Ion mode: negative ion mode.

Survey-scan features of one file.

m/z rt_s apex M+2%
113.945 1131 4.1e0 -
206.977 1131 2.0e1 -
172.882 1131 3.0e0 -
145.928 1133 1.3e1 -
115.923 1133 5.1e0 -
235.937 1133 5.1e0 -
147.890 1133 4.1e0 -
174.954 1133 4.4e0 -
207.924 1133 4.4e0 -
261.876 1133 3.0e0 -
307.861 1134 1.6e1 -
132.866 1134 5.1e0 -
147.947 1134 3.0e0 -
206.971 1135 1.6e1 -
178.984 1135 1.4e1 -
161.891 1135 7.1e0 -
183.014 1135 1.4e1 -
100.951 1135 3.0e0 -
105.933 1136 5.1e0 -
180.980 1137 3.0e0 -
150.914 1137 6.1e0 -
100.958 1137 4.1e0 -
186.886 1137 4.1e0 -
130.886 1138 3.0e0 -
173.873 1138 1.6e1 -
162.985 1138 1.4e1 -
143.901 1138 6.1e0 -
159.897 1139 1.1e1 -
180.903 1139 4.1e0 -
206.976 1139 1.4e1 -
385.799 1139 2.0e0 -
128.929 1140 5.1e0 -
101.946 1140 4.1e0 -
103.921 1141 1.3e1 -
162.986 1142 1.2e1 -
112.983 1142 4.1e0 -
541.714 1142 4.1e0 -
134.987 1142 1.6e1 -
627.638 1142 5.1e0 -
151.922 1142 4.1e0 -
611.137 1143 4.1e0 -
205.904 1143 2.0e0 -
263.862 1143 1.6e1 -
161.895 1144 5.1e0 -
350.845 1144 4.1e0 -
118.995 1144 8.1e0 -
101.941 1144 4.1e0 -
492.729 1144 3.0e0 -
263.871 1145 1.2e1 -
134.992 1145 1.1e1 -
118.992 1145 8.7e0 -
262.863 1146 1.7e1 -
158.895 1146 5.1e0 -
627.673 1146 3.0e0 -
150.918 1146 5.1e0 -
146.938 1147 2.4e1 -
174.879 1147 1.4e1 -
105.934 1147 5.9e0 -
162.982 1147 1.6e1 -
344.866 1147 6.1e0 -
379.779 1147 4.1e0 -
263.878 1148 1.5e1 -
100.956 1148 4.1e0 -
566.707 1148 2.0e0 -
229.021 1148 7.1e0 -
129.879 1149 2.0e0 -
173.870 1149 1.8e1 -
229.026 1149 8.1e0 -
101.938 1149 4.2e0 -
134.866 1150 7.1e0 -
132.866 1150 7.1e0 -
250.923 1150 3.0e0 -
130.891 1151 3.0e0 -
334.825 1151 3.0e0 -
100.939 1152 5.1e0 -
643.680 1152 3.0e0 -
206.973 1152 2.4e1 -
456.757 1154 3.0e0 -
387.797 1155 3.0e0 -
134.990 1155 1.8e1 -
116.929 1156 1.6e1 -
103.923 1156 1.4e1 -
129.884 1156 5.1e0 -
319.824 1156 3.0e0 -
537.711 1156 3.0e0 -
227.895 1156 3.0e0 -
128.931 1156 5.1e0 -
352.847 1157 1.1e1 -
156.901 1157 9.2e0 -
206.978 1158 2.1e1 -
207.936 1158 4.1e0 -
346.799 1158 2.0e0 -
178.977 1158 1.2e1 -
118.993 1159 7.1e0 -
105.938 1159 3.0e0 -
544.744 1159 2.0e0 -
119.002 1160 8.1e0 -
655.649 1160 3.0e0 -
190.931 1162 2.0e1 -
145.933 1162 9.1e0 -
152.902 1162 7.1e0 -
150.913 1162 6.1e0 -
611.164 1163 5.1e0 -
114.953 1163 4.1e0 -
183.017 1164 1.6e1 -
122.898 1164 2.0e0 -
183.013 1165 1.4e1 -
146.888 1166 4.1e0 -
229.015 1167 6.1e0 -
112.986 1167 4.1e0 -
